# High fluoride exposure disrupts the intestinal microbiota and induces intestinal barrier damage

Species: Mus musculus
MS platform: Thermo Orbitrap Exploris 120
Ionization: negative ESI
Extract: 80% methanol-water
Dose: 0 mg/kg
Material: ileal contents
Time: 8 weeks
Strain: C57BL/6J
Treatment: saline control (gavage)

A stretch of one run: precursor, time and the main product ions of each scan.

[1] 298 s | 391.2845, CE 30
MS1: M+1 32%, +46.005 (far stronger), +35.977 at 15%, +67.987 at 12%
- 391.1783 | 12
- 391.2834 | 999
- 391.4179 | 7

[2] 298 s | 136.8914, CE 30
- 92.9045 | 7
- 93.0345 | 13
- 136.8914 | 999

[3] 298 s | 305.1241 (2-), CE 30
- 96.9600 | 25
- 305.1240 | 999
- 513.2874 | 22
- 514.2891 | 8

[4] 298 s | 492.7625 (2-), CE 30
- 288.6191 | 64
- 296.6162 | 999
- 297.1179 | 261
- 434.2640 | 29

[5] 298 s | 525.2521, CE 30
- 78.9590 | 133
- 96.9600 | 511
- 113.0244 | 33
- 116.9283 | 129
- 152.9955 | 999
- 153.9990 | 96
- 171.0061 | 35
- 349.2369 | 38
- 437.2666 | 174
- 438.2700 | 319
- 525.2489 | 699

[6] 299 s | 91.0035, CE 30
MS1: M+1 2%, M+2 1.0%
- 44.9981 | 999

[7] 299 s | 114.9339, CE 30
- 97.9313 | 20
- 99.9256 | 29
- 114.9338 | 999

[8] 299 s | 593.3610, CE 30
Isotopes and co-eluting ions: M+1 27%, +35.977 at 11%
- 65.9305 | 39
- 75.0086 | 20
- 85.0294 | 11
- 113.0243 | 24
- 201.8583 | 10
- 203.0823 | 44
- 464.3008 | 20
- 513.2708 | 18
- 514.2831 | 428
- 593.3636 | 999

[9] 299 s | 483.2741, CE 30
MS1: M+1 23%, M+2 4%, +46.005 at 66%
- 113.0240 | 27
- 152.9957 | 124
- 227.0322 | 59
- 255.2325 | 999
- 256.2364 | 29
- 483.2696 | 364

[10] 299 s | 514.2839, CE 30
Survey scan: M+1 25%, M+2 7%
- 513.2866 | 23
- 514.0800 | 7
- 514.2828 | 999
- 514.4436 | 6
- 514.4839 | 7

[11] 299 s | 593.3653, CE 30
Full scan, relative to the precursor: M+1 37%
- 65.9304 | 39
- 75.0087 | 29
- 85.0290 | 12
- 113.0241 | 33
- 203.0824 | 32
- 257.1651 | 12
- 259.1817 | 15
- 464.3042 | 16
- 513.2697 | 17
- 514.2833 | 593
- 593.3655 | 999

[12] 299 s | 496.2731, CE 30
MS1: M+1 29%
- 96.9601 | 6
- 113.0241 | 8
- 116.9283 | 9
- 152.9955 | 12
- 449.3264 | 31
- 450.3297 | 49
- 496.2723 | 999

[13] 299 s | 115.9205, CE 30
- 99.9256 | 56
- 115.9205 | 999

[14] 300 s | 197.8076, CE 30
- 160.8418 | 229
- 162.8388 | 665
- 197.8075 | 999

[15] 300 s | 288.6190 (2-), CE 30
- 96.9599 | 26
- 288.6187 | 999
- 480.2783 | 28
- 481.2824 | 7

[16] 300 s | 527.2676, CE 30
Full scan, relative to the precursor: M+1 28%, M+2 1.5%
- 80.9652 | 134
- 96.9599 | 999
- 98.9555 | 363
- 171.0061 | 165
- 208.7926 | 124
- 297.1190 | 190
- 439.1917 | 319
- 449.3238 | 158
- 483.1820 | 458
- 493.3557 | 147

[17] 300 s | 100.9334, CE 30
- 73.0293 | 6
- 100.9334 | 999

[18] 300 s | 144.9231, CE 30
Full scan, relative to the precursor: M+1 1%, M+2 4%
- 100.9334 | 999
- 101.9336 | 21

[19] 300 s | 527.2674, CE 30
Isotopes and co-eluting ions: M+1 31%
- 74.0023 | 92
- 96.9600 | 999
- 98.9558 | 229
- 403.4554 | 130
- 439.1955 | 149
- 483.1794 | 327

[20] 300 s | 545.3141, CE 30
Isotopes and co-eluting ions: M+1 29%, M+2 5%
- 116.9286 | 11
- 152.9956 | 10
- 499.1746 | 12
- 545.3145 | 999

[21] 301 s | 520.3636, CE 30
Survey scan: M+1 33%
- 130.0870 | 59
- 520.3618 | 999

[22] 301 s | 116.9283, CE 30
- 73.0294 | 6
- 99.9257 | 14
- 116.9283 | 999

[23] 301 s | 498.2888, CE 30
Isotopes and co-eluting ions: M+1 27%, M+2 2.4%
- 55.3664 | 41
- 498.2876 | 999

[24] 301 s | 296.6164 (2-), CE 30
- 96.9599 | 321
- 134.8947 | 52
- 296.6163 | 604
- 298.1170 | 999
- 496.2710 | 106
- 497.2754 | 259
- 498.2753 | 69

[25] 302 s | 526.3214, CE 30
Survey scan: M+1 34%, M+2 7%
- 78.9589 | 203
- 80.9649 | 36
- 96.9599 | 662
- 106.0321 | 40
- 116.9284 | 265
- 117.9288 | 125
- 152.9957 | 999
- 153.9995 | 188
- 154.9999 | 223
- 275.8016 | 33
- 279.8966 | 33
- 432.3124 | 53
- 438.2721 | 157
- 439.2730 | 464
- 447.3080 | 43
- 480.3141 | 147
- 490.2043 | 107

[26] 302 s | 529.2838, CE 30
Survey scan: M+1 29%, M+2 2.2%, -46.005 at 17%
- 96.9599 | 6
- 529.2803 | 999

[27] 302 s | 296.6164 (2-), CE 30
- 96.9600 | 331
- 134.8947 | 55
- 296.6166 | 594
- 298.1168 | 999
- 298.6156 | 45
- 496.2726 | 112
- 497.2763 | 310
- 498.2744 | 83

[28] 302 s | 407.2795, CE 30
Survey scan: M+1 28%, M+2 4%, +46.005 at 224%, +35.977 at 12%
- 407.1359 | 7
- 407.2784 | 999
- 407.3918 | 6
- 407.4199 | 8

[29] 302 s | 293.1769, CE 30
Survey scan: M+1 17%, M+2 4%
- 71.0137 | 40
- 96.9600 | 71
- 220.1465 | 165
- 221.1543 | 549
- 236.1050 | 616
- 237.1104 | 16
- 293.1786 | 999

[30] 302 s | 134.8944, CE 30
- 134.8663 | 18
- 134.8943 | 999
- 134.9217 | 8

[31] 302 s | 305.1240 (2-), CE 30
- 96.9599 | 25
- 305.1239 | 999
- 513.2897 | 19

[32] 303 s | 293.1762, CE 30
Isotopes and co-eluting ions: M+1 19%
- 71.0138 | 38
- 79.9573 | 13
- 96.9599 | 71
- 220.1464 | 162
- 221.1543 | 566
- 222.1582 | 15
- 236.1049 | 631
- 237.1103 | 18
- 293.1783 | 999

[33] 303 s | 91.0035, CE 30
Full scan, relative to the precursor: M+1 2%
- 44.9981 | 999

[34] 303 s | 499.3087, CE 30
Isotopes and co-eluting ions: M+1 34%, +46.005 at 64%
- 100.9335 | 7
- 419.3168 | 6
- 437.3088 | 15
- 463.2256 | 19
- 499.3027 | 999

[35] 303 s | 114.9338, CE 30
- 97.9310 | 23
- 99.9257 | 25
- 114.9338 | 999

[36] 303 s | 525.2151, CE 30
- 78.9590 | 135
- 96.9600 | 59
- 116.9283 | 89
- 152.9955 | 999
- 153.9990 | 54
- 171.0059 | 41
- 437.2664 | 286
- 438.2699 | 186

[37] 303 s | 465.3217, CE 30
- 96.9599 | 999

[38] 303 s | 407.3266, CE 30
- 145.0979 | 999

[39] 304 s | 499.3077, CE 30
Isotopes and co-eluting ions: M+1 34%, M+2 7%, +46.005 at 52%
- 79.9573 | 11
- 80.9651 | 9
- 387.2161 | 14
- 419.2434 | 10
- 419.3181 | 8
- 437.3088 | 11
- 463.2263 | 8
- 499.3023 | 999

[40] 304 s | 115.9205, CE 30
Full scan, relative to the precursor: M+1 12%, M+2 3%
- 99.9257 | 64
- 115.9205 | 999

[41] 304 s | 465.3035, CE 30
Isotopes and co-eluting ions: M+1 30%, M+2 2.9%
- 96.9599 | 70
- 465.3039 | 999

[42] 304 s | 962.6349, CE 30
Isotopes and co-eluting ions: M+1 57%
- 554.3474 | 999
- 555.3506 | 70

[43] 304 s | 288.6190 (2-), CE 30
- 96.9599 | 29
- 288.6188 | 999
- 480.2787 | 26
- 481.2841 | 5

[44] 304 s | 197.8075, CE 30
- 160.8419 | 244
- 162.8388 | 638
- 197.8076 | 999

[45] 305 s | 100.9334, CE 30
- 99.9257 | 10
- 100.9334 | 999
- 101.0244 | 8

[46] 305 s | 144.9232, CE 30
- 100.9334 | 999
- 144.9232 | 21

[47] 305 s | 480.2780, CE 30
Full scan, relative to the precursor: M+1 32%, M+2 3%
- 96.9600 | 19
- 196.0379 | 5
- 283.2636 | 52
- 480.2749 | 999

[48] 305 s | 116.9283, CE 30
- 73.0294 | 7
- 99.9256 | 14
- 116.9283 | 999

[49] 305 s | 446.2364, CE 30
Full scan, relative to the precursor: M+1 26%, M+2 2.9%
- 120.0123 | 999

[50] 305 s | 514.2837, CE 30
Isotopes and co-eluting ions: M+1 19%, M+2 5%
- 57.1437 | 39
- 514.2834 | 999

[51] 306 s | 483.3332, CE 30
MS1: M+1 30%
- 100.9334 | 22
- 112.0878 | 27
- 129.1032 | 38
- 131.0823 | 570
- 152.9955 | 82
- 156.0777 | 75
- 173.1040 | 999
- 227.0321 | 38
- 255.2325 | 602
- 256.2357 | 29
- 283.2426 | 27
- 441.3113 | 776
- 442.3139 | 39
- 466.3068 | 86
- 483.3391 | 812

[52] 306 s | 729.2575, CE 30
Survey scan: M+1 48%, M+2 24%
- 100.9333 | 135
- 116.9283 | 488
- 126.9494 | 45
- 142.9437 | 100
- 154.9438 | 327
- 158.9385 | 41
- 170.9389 | 79
- 182.9386 | 58
- 184.9545 | 40
- 194.9382 | 87
- 198.9340 | 66
- 212.9494 | 135
- 230.9597 | 105
- 256.9390 | 416
- 257.9464 | 229
- 274.9495 | 999
- 553.2244 | 35
- 693.2409 | 42
- 696.2239 | 46
- 711.2458 | 237
- 712.2501 | 35
- 729.2562 | 557

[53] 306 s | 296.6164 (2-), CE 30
- 96.9600 | 31
- 296.6160 | 999
- 496.2726 | 30
- 497.2767 | 8

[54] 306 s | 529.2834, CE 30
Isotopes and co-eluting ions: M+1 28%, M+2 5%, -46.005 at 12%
- 96.9599 | 5
- 529.2817 | 999

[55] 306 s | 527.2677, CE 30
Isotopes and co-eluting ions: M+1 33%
- 96.9600 | 14
- 152.9956 | 5
- 417.3121 | 5
- 459.3326 | 17
- 483.2765 | 12
- 527.2665 | 999

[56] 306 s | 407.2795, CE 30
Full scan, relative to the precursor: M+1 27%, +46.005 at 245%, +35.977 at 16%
- 145.0977 | 6
- 407.2783 | 999

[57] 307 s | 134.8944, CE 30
- 134.8680 | 19
- 134.8943 | 999
- 134.9214 | 8

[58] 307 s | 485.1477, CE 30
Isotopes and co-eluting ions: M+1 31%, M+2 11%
- 100.9334 | 118
- 116.9282 | 999
- 126.9490 | 118
- 131.0826 | 34
- 142.9440 | 32
- 154.9439 | 121
- 166.9435 | 32
- 170.9387 | 118
- 173.1043 | 49
- 184.9543 | 156
- 194.9388 | 45
- 198.9337 | 121
- 212.9489 | 36
- 256.2357 | 36
- 256.9389 | 75
- 319.1357 | 62
- 398.0666 | 44
- 423.1469 | 70
- 441.1565 | 24
- 442.3152 | 37
- 467.1360 | 41
- 485.1457 | 107

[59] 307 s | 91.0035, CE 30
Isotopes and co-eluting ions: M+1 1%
- 44.9981 | 999

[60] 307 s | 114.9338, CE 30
- 97.9312 | 19
- 99.9257 | 26
- 114.9339 | 999

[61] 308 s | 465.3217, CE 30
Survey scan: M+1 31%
- 51.7032 | 655
- 96.9599 | 999

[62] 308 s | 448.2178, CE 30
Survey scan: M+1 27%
- 61.9882 | 999
- 75.0088 | 41
- 85.0293 | 30
- 113.0244 | 35
- 120.0122 | 23
- 122.0080 | 20
- 124.0071 | 141
- 385.2222 | 325
- 385.3115 | 96
- 386.3117 | 49
- 403.3213 | 57
- 404.3231 | 30
- 448.2162 | 356

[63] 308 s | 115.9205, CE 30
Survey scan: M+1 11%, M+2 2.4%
- 99.9257 | 48
- 115.9205 | 999
